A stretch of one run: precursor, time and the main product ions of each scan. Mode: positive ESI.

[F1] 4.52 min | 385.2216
[90.0444:21] [97.0322:22] [97.1065:23] [123.0783:31] [163.0718:22] [194.1264:26] [195.1012:72] [197.1557:24] [200.2001:23] [211.0884:21] [215.1379:24] [217.0823:21] [222.1638:22] [238.1857:25] [247.0885:22] [258.1989:66] [267.1206:45] [268.1318:22] [277.2126:42] [278.2031:31] [283.0785:24] [323.0818:23] [352.1903:23] [366.3051:26] [367.2225:30] [379.1846:22] [383.1968:100] [383.2581:29]

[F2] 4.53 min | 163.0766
[105.0361:65] [163.0753:100]

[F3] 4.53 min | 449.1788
[106.0419:4] [149.0630:5] [164.0587:4] [165.0931:7] [185.0596:4] [201.1029:5] [208.0773:4] [214.1255:4] [229.0675:10] [233.0615:6] [233.0838:7] [236.1446:4] [246.1929:4] [249.1142:5] [259.1541:4] [263.1303:6] [268.1934:5] [269.0732:5] [271.1556:4] [313.1859:5] [333.0893:9] [335.2276:5] [358.1467:4] [361.2211:4] [390.2473:5] [447.2312:14] [447.3055:5] [449.1782:100]

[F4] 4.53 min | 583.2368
[143.0824:3] [168.0981:6] [181.0900:3] [201.1250:7] [233.0882:4] [261.0535:3] [261.1154:5] [267.1572:10] [269.0825:4] [299.2863:3] [337.1102:6] [344.1545:3] [345.2179:3] [347.1680:4] [353.1465:3] [367.2058:5] [369.2083:3] [375.2317:3] [403.1624:7] [404.1887:3] [463.1910:14] [465.2101:4] [523.1467:6] [523.2028:19] [524.2288:8] [581.2628:4] [581.3135:8] [583.2372:100]

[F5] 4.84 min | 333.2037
[111.0748:2] [130.0546:3] [133.0928:2] [149.0625:33] [150.0629:2] [166.1249:2] [173.1222:2] [174.0957:3] [179.0683:3] [187.1167:3] [189.1177:2] [197.9824:3] [233.1253:3] [237.0711:3] [240.1171:4] [250.0506:2] [260.1869:2] [261.0748:2] [277.2206:4] [279.2256:3] [280.2363:3] [293.1368:3] [293.9787:2] [297.2477:3] [315.1914:5] [321.1454:3] [322.1189:2] [333.2019:100]

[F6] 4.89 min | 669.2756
[167.0855:17] [169.0748:10] [227.1368:12] [287.0922:7] [287.1541:9] [293.2176:7] [335.1906:8] [337.1087:27] [337.2364:23] [338.1078:12] [338.2145:9] [338.2478:9] [339.1760:8] [351.2123:26] [352.2184:10] [353.2452:10] [355.2408:22] [367.1859:7] [371.2083:8] [549.2305:12] [609.2371:23] [610.2422:10] [611.2603:8] [666.3639:11] [667.2505:8] [667.3389:16] [667.4441:10] [669.2715:100]

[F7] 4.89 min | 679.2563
[195.0992:6] [223.0968:4] [263.1215:8] [333.1647:4] [333.1897:4] [335.2253:4] [337.1026:44] [337.2118:5] [337.2398:6] [338.0961:5] [338.1122:7] [349.1790:5] [351.1823:10] [351.2179:22] [365.1351:100] [365.1834:5] [366.1370:22] [367.0999:3] [367.1466:5] [367.2091:19] [368.2036:7]

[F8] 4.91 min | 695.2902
[195.0995:5] [247.1332:8] [249.1163:5] [253.1599:18] [335.0887:5] [337.1046:5] [337.1967:5] [351.2110:10] [353.2084:9] [353.2330:8] [365.1458:9] [365.1869:11] [367.2073:22] [379.1679:6] [381.1982:7] [383.1860:8] [383.2344:9] [385.2040:7] [455.2042:9] [515.2234:8] [575.2371:12] [576.2374:7] [635.2651:21] [636.2764:7] [693.2849:5] [693.3532:6] [693.4330:8] [695.2881:100]

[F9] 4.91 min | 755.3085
[95.0523:3] [189.1133:3] [195.1159:6] [197.1187:3] [207.1115:3] [210.1296:4] [253.1612:8] [271.1667:3] [275.1580:3] [375.2243:3] [409.2524:7] [442.1850:3] [455.2049:4] [515.2234:5] [575.1608:4] [575.2300:6] [576.1688:3] [576.2272:3] [635.2607:12] [636.2659:6] [636.3224:3] [695.1484:6] [695.2786:24] [696.2934:11] [697.3091:4] [753.3973:4] [753.4549:3] [755.3068:100]

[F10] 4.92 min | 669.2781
[95.0887:27] [121.0679:18] [169.1043:22] [275.2089:21] [287.1651:35] [300.2842:18] [302.1680:21] [323.2730:16] [327.0846:17] [335.0767:24] [337.1054:34] [339.1122:17] [339.1768:21] [350.1749:20] [351.2189:19] [354.1632:16] [355.2503:25] [358.3264:27] [367.1837:29] [373.2018:37] [429.1881:19] [553.2715:16] [556.3575:16] [563.2472:18] [609.2501:32] [667.2953:27] [667.3466:21] [669.2706:100]

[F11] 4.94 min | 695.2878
[121.0654:11] [167.0819:10] [175.1166:8] [196.1023:10] [231.0918:9] [253.1568:26] [300.2935:11] [333.2098:8] [335.1548:13] [337.1147:14] [341.1447:8] [351.2143:17] [365.1370:15] [367.2074:8] [379.2141:8] [380.2049:10] [381.2006:15] [383.1737:8] [383.2297:11] [455.1950:9] [515.2170:10] [575.2339:18] [635.2497:24] [635.2826:19] [636.2728:16] [637.2806:8] [692.3136:9] [695.2902:100]

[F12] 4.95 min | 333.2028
[99.0781:9] [105.0345:17] [107.0819:7] [109.1024:8] [128.1514:7] [148.9560:6] [149.0638:95] [167.1440:6] [180.1102:9] [189.0818:7] [195.1342:5] [196.1010:8] [205.0850:7] [209.1141:9] [211.1138:5] [241.0386:8] [243.2053:6] [251.1287:6] [263.1797:5] [280.2284:6] [298.2299:5] [314.2146:10] [315.0862:6] [315.1249:6] [322.1922:9] [331.1389:11] [331.1732:5] [333.2010:100]

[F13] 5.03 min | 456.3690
[95.0688:9] [95.0859:19] [138.0617:3] [138.0916:3] [156.0974:3] [159.1051:3] [172.1382:3] [174.1140:49] [175.0848:3] [175.1088:5] [225.1111:5] [231.0878:3] [232.1730:3] [233.0480:3] [233.0788:10] [256.0905:3] [272.1335:3] [276.1864:3] [288.0852:4] [295.1871:3] [296.0673:3] [315.1740:3] [368.2201:4] [394.3341:4] [419.2630:3] [440.3532:4] [454.2495:4] [456.3707:100]

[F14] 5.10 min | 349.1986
[85.0121:5] [111.0375:5] [131.0876:4] [137.0930:4] [138.0400:5] [149.0587:8] [159.1069:4] [165.0931:4] [167.0997:5] [189.1093:4] [191.1062:5] [197.0145:4] [197.0487:6] [203.1047:7] [227.1306:4] [247.1337:10] [249.1378:4] [259.1652:4] [261.1486:14] [273.1497:5] [275.1236:94] [276.1315:12] [294.2203:4] [303.1512:5] [316.1856:4] [331.1655:5] [332.1978:8] [349.1947:100]

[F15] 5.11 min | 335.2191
[333.2055:2] [335.2196:100]

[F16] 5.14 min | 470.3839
[95.0841:2] [109.1033:5] [122.0938:1] [123.1166:1] [152.1105:3] [153.0949:1] [167.1493:1] [170.1176:31] [171.1176:4] [188.1297:35] [189.1301:5] [229.1432:1] [233.0826:3] [247.2433:1] [261.1097:14] [262.1189:3] [278.2199:1] [283.1564:2] [470.3817:100]

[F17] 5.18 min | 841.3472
[125.1006:3] [161.0944:3] [203.1360:4] [209.1368:4] [221.1317:4] [279.1729:4] [308.2039:4] [340.1561:3] [340.1899:5] [421.1997:7] [428.3581:6] [437.1938:9] [481.2089:10] [532.3688:3] [538.2662:3] [541.2372:9] [601.2625:9] [602.2578:3] [661.2629:6] [661.2767:6] [662.3014:4] [721.3134:10] [722.3073:8] [724.2983:4] [781.1926:3] [781.3209:18] [782.3249:10] [841.3432:100]

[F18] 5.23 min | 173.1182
[109.1037:100] [110.1030:12] [119.0796:17] [137.0628:14] [137.1034:12] [155.1103:23] [173.1208:100]

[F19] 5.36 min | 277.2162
[91.0558:35] [105.0119:45] [105.0345:43] [107.0835:58] [109.1037:77] [110.0406:54] [121.0840:39] [123.1242:55] [128.1076:34] [131.0479:34] [135.1172:45] [147.1180:100] [158.0343:43] [163.1181:37] [167.0903:38] [177.1303:37] [179.0947:35] [193.1574:35] [197.0039:69] [207.1361:57] [215.1679:46] [221.0814:35] [225.1173:43] [231.1986:37] [233.1293:44] [259.1997:59] [261.2247:48] [275.2069:57]

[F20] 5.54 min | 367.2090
[95.0104:9] [151.0755:5] [183.0988:13] [195.0989:26] [207.0992:100] [208.1003:8] [221.0802:8] [221.1150:30] [222.1210:5] [241.1023:6] [255.1202:21] [256.1308:4] [263.2387:3] [325.1413:3] [349.2432:4] [365.1335:87] [365.2287:4] [367.2098:49]

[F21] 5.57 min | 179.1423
[161.1108:9] [161.1326:28] [162.1340:8] [163.0975:11] [173.0475:9] [179.1456:100]

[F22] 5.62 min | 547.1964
[105.0334:6] [233.0759:27] [234.0745:4] [261.1134:12] [268.1207:3] [337.0353:6] [337.1063:100] [337.2303:3] [338.1147:29] [339.1099:5] [423.1287:4] [544.3042:6] [544.4592:3] [545.1449:4] [545.1854:13] [545.3222:4]

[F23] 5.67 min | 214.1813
[88.1117:74] [97.1045:24] [99.0786:16] [105.0321:21] [121.0839:20] [149.0244:18] [154.1188:15] [195.0921:22] [214.1794:100]

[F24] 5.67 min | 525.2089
[96.0956:5] [110.9966:5] [157.0813:5] [173.1318:5] [183.1401:4] [189.1166:6] [195.0882:4] [211.1013:5] [253.1313:5] [254.1367:5] [261.0885:10] [277.2221:11] [279.2515:7] [287.1278:5] [291.2119:4] [292.2092:4] [293.2179:5] [305.0447:6] [305.0995:17] [306.1010:6] [312.2439:5] [409.1335:6] [504.3460:4] [507.2541:4] [522.3095:5] [523.2736:10] [523.3210:12] [525.2103:100]

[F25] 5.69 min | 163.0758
[105.0293:100] [106.0376:41] [119.0316:44] [137.0114:63]

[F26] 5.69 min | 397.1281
[95.0107:17] [105.0371:13] [116.1110:13] [117.0700:16] [121.1001:16] [139.1156:20] [155.1014:12] [161.0629:15] [203.0363:13] [219.0710:19] [221.0827:13] [227.1419:27] [231.0544:13] [245.0098:17] [245.0726:100] [246.0882:22] [250.1738:15] [280.1681:13] [310.2105:17] [319.1544:13] [346.3107:19] [353.1990:14] [379.2575:13] [380.3192:18] [381.3064:14] [395.1512:30] [395.2635:47] [397.1310:61]

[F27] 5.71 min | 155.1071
[95.0868:33] [109.1010:100] [110.1068:15] [111.0856:13] [115.9595:3] [119.0841:23] [137.0999:7] [155.1089:71]

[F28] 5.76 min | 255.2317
[97.1042:44] [105.0330:27] [112.1102:16] [117.0881:17] [122.1027:19] [125.0772:20] [135.1188:22] [153.1150:16] [157.1201:42] [157.1623:37] [163.0736:18] [163.1183:19] [163.1447:76] [167.1471:21] [171.1450:29] [171.9686:25] [172.1435:22] [181.1595:29] [189.1133:21] [199.1720:23] [219.2218:48] [220.2007:18] [221.2245:16] [224.9770:22] [236.2046:35] [237.2107:100] [238.2271:42] [253.1160:19]

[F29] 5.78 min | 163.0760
[105.0363:14] [105.9912:11] [163.0781:100]

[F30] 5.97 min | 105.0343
[104.9133:9] [104.9908:17] [105.0077:13] [105.0345:100] [105.0609:10]

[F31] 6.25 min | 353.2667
[93.0663:9] [105.0336:9] [109.0666:9] [109.1013:23] [135.1140:12] [144.0910:8] [147.1140:9] [157.1174:13] [171.1091:9] [179.1456:17] [185.1378:9] [205.1578:13] [213.1468:100] [214.1484:15] [229.1462:38] [231.2168:14] [249.2334:8] [253.1850:10] [259.2112:18] [269.2020:10] [277.2161:88] [278.2082:17] [283.2168:11] [305.1482:9] [335.2538:68] [337.2697:9] [351.2216:15] [353.2635:72]

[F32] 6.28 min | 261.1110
[97.0949:3] [107.0723:1] [152.1583:3] [180.1401:3] [183.1044:3] [185.0056:3] [191.1929:3] [198.1184:2] [207.1404:2] [221.0484:3] [245.2233:4] [256.7773:1] [257.1508:2] [261.1111:100]

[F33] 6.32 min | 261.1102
[93.0635:3] [110.0964:1] [148.1265:2] [177.1266:4] [189.1703:2] [212.9817:2] [245.0785:3] [245.1913:2] [247.0864:6] [259.1638:3] [261.1093:100]

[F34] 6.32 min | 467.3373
[95.0838:11] [109.1014:34] [123.1206:17] [153.1190:12] [155.1116:33] [165.1288:12] [171.0960:12] [173.1181:100] [174.1197:19] [177.1215:11] [179.1426:21] [189.0815:14] [189.1126:81] [195.1339:20] [213.1463:15] [241.1971:15] [249.2071:17] [259.2130:10] [277.2185:93] [278.2242:18] [279.2357:16] [295.2308:89] [296.2191:14] [434.3658:14] [451.3557:14] [452.3666:27] [465.2867:12] [467.3440:27]

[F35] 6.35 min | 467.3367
[97.0949:22] [107.0822:22] [155.0671:22] [155.1062:50] [165.0944:26] [171.0703:24] [173.1145:100] [174.1120:29] [177.1354:39] [189.1165:90] [190.1185:33] [195.1370:34] [201.1202:37] [242.2095:30] [243.2056:24] [257.2390:23] [259.1987:24] [263.2440:38] [277.2147:32] [279.2265:51] [281.2248:26] [291.1975:52] [295.2310:58] [433.3317:27] [451.3223:31] [451.3734:24] [452.3972:28] [465.2878:36]

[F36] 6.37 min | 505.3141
[93.0694:3] [117.0955:3] [125.0917:2] [127.1519:2] [133.0579:3] [133.0877:3] [151.1167:3] [165.0916:4] [175.1011:2] [195.1077:3] [211.0455:3] [211.0971:13] [212.1015:3] [219.1098:3] [219.1294:2] [247.1323:17] [248.1460:2] [279.2177:2] [283.1380:2] [317.1638:4] [317.2060:18] [318.2025:3] [319.2196:3] [333.2024:2] [390.2255:3] [461.3210:12] [503.3377:4] [505.3119:100]

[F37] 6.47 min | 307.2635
[95.0879:100] [95.9642:7] [97.0869:28] [107.0906:32] [109.0869:20] [123.1176:51] [133.0948:39] [137.0904:39] [138.1144:22] [151.1293:29] [151.1512:63] [159.1176:30] [165.1705:30] [180.1811:24] [191.1608:31] [195.1287:35] [209.1593:47] [215.1158:26] [215.1582:16] [223.2176:34] [225.0984:22] [251.1947:18] [255.0413:23] [263.2137:26] [275.2025:22] [289.2624:31] [301.1636:11] [305.2199:14]

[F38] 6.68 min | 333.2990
[85.1030:25] [89.0579:48] [91.0553:18] [99.1062:10] [100.1189:9] [111.1145:13] [121.1073:9] [127.1103:10] [133.0902:41] [137.1301:10] [141.1139:10] [141.1634:15] [149.0615:49] [151.0693:18] [151.0965:100] [177.0592:9] [184.2047:23] [199.1396:10] [227.2417:9] [240.2614:11] [247.1296:12] [251.0220:9] [267.1519:12] [271.2504:8] [284.2707:12] [294.2150:9] [301.1692:11] [333.2953:63]

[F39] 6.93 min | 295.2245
[107.0478:19] [107.0915:15] [111.1265:19] [114.1065:17] [119.0864:16] [121.0916:17] [126.1077:15] [144.0551:15] [151.0854:15] [161.1356:26] [175.1219:21] [179.1397:28] [181.1158:21] [181.1637:23] [185.1112:19] [187.1374:17] [189.0704:15] [189.1183:28] [191.1127:20] [237.2064:16] [276.2032:16] [277.2179:100] [278.2216:28] [279.2165:16] [293.1933:33] [293.2175:18] [293.2528:17] [295.2226:84]

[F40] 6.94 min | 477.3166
[141.0200:23] [143.0828:9] [159.0314:17] [165.0934:7] [167.0678:15] [169.0115:26] [187.0240:58] [197.0844:8] [215.0157:46] [217.0289:8] [243.0773:13] [247.1285:9] [261.1590:10] [271.0840:100] [272.0827:19] [299.1444:22] [317.2067:9] [327.1432:21] [335.2183:68] [336.2335:11] [345.1458:11] [367.2073:7] [389.2112:6] [401.2240:19] [402.2165:10] [475.2269:17] [475.3044:7] [477.3188:90]

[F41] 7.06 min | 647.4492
[175.0920:7] [195.0933:14] [209.1156:11] [234.1215:8] [237.1125:8] [247.1325:100] [248.1292:14] [251.1257:76] [275.1961:7] [281.1303:15] [307.1430:7] [317.2118:28] [318.2148:23] [319.2028:16] [320.2394:7] [333.1960:9] [334.2140:8] [335.2219:12] [337.1065:86] [350.2033:19] [351.2173:21] [353.2301:11] [361.2277:8] [419.2475:9] [475.3203:10] [491.3239:21] [547.3464:12] [645.4133:13]

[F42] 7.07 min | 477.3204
[177.0919:8] [177.1200:10] [183.0945:12] [193.1211:7] [206.0988:9] [207.1249:8] [221.0914:11] [221.1212:16] [247.1306:17] [249.1466:22] [255.1699:8] [267.1543:7] [277.2218:10] [283.1809:11] [315.1546:8] [317.2141:13] [325.1984:9] [333.2048:9] [335.2173:100] [336.2204:17] [337.2464:9] [399.2905:13] [417.3098:22] [437.1847:8] [461.3600:8] [475.3037:15] [475.3742:7] [477.3183:93]

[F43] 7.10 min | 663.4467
[195.0994:22] [247.1307:100] [248.1375:13] [251.1267:16] [252.1299:5] [267.1203:31] [317.2057:12] [318.2187:12] [319.2205:20] [320.2314:5] [333.2032:11] [335.2192:15] [337.1049:11] [350.2019:13] [351.2150:10] [367.2021:11] [369.2321:8] [419.3169:9] [451.2658:21] [452.2722:5] [461.3270:9] [491.3326:13] [492.3492:5] [545.3551:8] [563.3517:6] [661.3860:6] [661.4276:7] [663.4505:35]

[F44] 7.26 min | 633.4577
[123.1106:3] [125.1002:4] [146.0575:5] [190.1165:4] [195.0835:6] [207.1241:3] [211.1271:3] [261.1070:4] [263.1275:3] [274.1546:4] [283.1726:4] [305.2563:3] [307.2796:4] [317.2076:4] [327.3129:3] [337.1068:11] [337.1958:3] [338.1015:5] [407.1683:4] [447.3340:3] [537.3096:3] [630.3691:4] [630.4188:3] [631.2913:6] [631.3207:4] [631.3860:9] [631.4493:9] [633.4529:100]

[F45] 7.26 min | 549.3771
[171.0954:7] [179.1071:7] [181.0512:5] [190.1147:5] [208.1728:6] [212.1667:7] [213.1679:5] [219.2064:5] [250.1783:7] [268.1275:6] [270.1598:5] [271.1537:9] [277.2204:7] [279.1465:6] [289.2475:6] [307.1336:6] [329.2050:6] [337.1013:49] [337.2162:6] [338.1104:13] [401.2475:6] [529.4005:5] [532.3492:7] [546.3990:44] [547.3033:12] [547.3693:26] [547.4075:28] [549.3689:100]

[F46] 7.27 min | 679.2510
[154.0200:6] [163.1107:3] [186.1174:4] [195.1006:16] [207.1034:4] [221.1136:5] [267.1089:6] [277.2083:10] [313.1224:3] [317.2163:4] [319.2245:4] [325.2115:4] [337.1036:44] [338.1044:14] [354.2754:3] [365.0412:4] [365.1364:100] [365.2478:3] [366.1354:17] [367.2686:3] [383.1587:3] [383.2095:9] [385.2228:3] [474.2847:3] [491.3702:4] [514.4077:3] [676.4945:4] [677.4484:7]

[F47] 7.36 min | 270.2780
[95.0915:64] [109.0977:70] [135.1211:76] [149.1393:88] [151.1477:60] [155.1040:43] [157.1278:100] [167.1968:45] [197.1375:52] [251.2380:66] [253.2036:32]

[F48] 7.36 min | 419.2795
[96.0769:5] [97.0622:5] [106.0503:6] [121.0653:6] [135.1248:5] [143.1116:4] [163.0799:6] [167.0693:15] [177.1163:9] [180.1258:5] [186.1180:4] [191.1360:5] [239.1120:5] [246.2433:6] [247.1598:6] [249.1540:5] [274.2475:4] [275.1977:100] [276.1806:8] [276.2054:14] [307.2222:5] [317.2356:5] [322.1470:4] [335.1582:4] [385.3068:5] [401.3538:5] [417.3083:6] [417.4438:5]

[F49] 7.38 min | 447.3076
[113.0247:4] [195.1005:4] [221.1424:4] [225.0738:5] [231.0692:4] [259.0348:9] [261.1155:5] [261.2057:4] [278.2252:4] [287.2344:4] [301.1780:11] [301.2142:10] [313.2555:4] [315.0945:5] [315.9938:4] [316.0693:4] [337.1240:4] [343.1296:5] [343.1625:4] [346.1554:4] [372.1646:4] [389.1728:4] [393.3495:5] [419.3656:5] [429.3715:5] [445.2310:44] [445.2978:8] [447.3056:100]

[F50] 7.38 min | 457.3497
[93.0727:47] [115.0674:40] [121.0597:29] [129.0913:100] [145.0963:55] [161.1291:36] [165.0876:36] [169.0057:34] [173.0879:47] [182.0941:37] [197.0030:61] [201.1552:35] [202.1069:37] [204.1165:39] [221.1141:43] [257.2253:31] [267.2364:33] [293.2014:36] [293.2613:41] [319.1703:30] [319.2385:45] [335.2759:37] [391.3105:33] [437.3574:37] [438.3676:43] [439.3680:30] [446.7803:30] [455.4395:41]

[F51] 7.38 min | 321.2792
[89.0156:24] [109.1023:21] [127.1157:18] [134.0942:21] [139.1063:19] [145.0689:19] [153.1307:23] [155.1065:16] [165.1672:16] [167.1428:27] [175.1353:14] [175.1572:21] [195.1661:22] [199.1615:15] [221.2200:18] [225.1903:14] [226.1086:14] [233.1946:16] [245.2263:43] [249.1920:17] [255.2376:17] [262.2263:29] [263.2338:21] [264.1988:14] [281.2352:21] [303.2896:18] [319.2158:24] [321.2780:100]

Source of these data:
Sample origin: Homo sapiens
Acquired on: maXis
Clinical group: deceased
Method: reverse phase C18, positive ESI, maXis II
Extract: 80% methanol
Material: skin swab
Treatment: decomposition of donor body outdoors
Project: Postmortem interval prediction using metabolomics - Skin samples during decomposition
